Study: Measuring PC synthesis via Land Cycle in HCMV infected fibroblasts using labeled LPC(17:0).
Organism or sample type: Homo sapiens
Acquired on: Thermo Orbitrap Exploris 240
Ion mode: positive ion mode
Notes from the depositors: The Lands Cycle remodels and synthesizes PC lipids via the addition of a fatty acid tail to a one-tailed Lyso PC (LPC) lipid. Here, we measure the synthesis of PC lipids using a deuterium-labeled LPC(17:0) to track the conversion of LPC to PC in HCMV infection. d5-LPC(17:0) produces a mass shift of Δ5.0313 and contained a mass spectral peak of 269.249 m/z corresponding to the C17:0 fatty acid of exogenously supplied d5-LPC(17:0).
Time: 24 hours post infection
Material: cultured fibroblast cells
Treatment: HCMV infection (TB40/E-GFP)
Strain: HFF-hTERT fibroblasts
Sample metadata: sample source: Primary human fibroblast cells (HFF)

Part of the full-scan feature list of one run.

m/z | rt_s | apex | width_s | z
812.698 | 566 | 8.5e4 | 4 | -
904.715 | 566 | 7.8e4 | 14 | -
429.089 | 566 | 7.7e4 | 11 | -
773.504 | 566 | 7.3e4 | 4 | -
447.347 | 566 | 6.6e4 | 14 | -
1216.028 | 566 | 6.3e4 | 4 | -
830.700 | 567 | 3.9e5 | 9 | 1
724.680 | 567 | 2.2e5 | 4 | 1
1037.836 | 567 | 2.2e5 | 4 | 1
769.708 | 567 | 1.6e5 | 5 | -
735.574 | 567 | 1.2e5 | 6 | -
851.520 | 567 | 1.2e5 | 5 | -
884.710 | 567 | 9.8e4 | 14 | -
874.717 | 567 | 9.3e4 | 14 | -
674.505 | 567 | 8.3e4 | 14 | -
538.163 | 567 | 8.2e4 | 11 | -
258.270 | 567 | 7.4e4 | 8 | -
874.653 | 567 | 7.3e4 | 6 | -
922.725 | 567 | 1.2e5 | 13 | 1
846.292 | 568 | 1.3e5 | 4 | 1
735.770 | 568 | 1.2e5 | 4 | -
668.619 | 568 | 1.0e5 | 7 | -
634.650 | 569 | 5.6e5 | 5 | 1
674.643 | 570 | 2.9e5 | 4 | 1
753.781 | 570 | 2.1e5 | 4 | 1
696.686 | 570 | 1.4e5 | 4 | 1
661.538 | 570 | 9.3e4 | 7 | 1
814.668 | 570 | 9.3e4 | 6 | 1
736.661 | 570 | 7.7e4 | 4 | 1
779.778 | 570 | 6.8e4 | 3 | -
836.650 | 570 | 6.3e4 | 4 | -
656.583 | 570 | 6.2e5 | 9 | 1
872.710 | 570 | 3.9e5 | 16 | 1
648.526 | 570 | 6.6e4 | 41 | -
689.585 | 572 | 8.8e4 | 6 | 1
678.677 | 572 | 1.1e5 | 4 | 1
660.666 | 572 | 7.3e4 | 4 | 1
696.614 | 572 | 6.8e4 | 12 | -
768.725 | 572 | 6.5e4 | 4 | -
857.719 | 573 | 8.2e4 | 21 | -
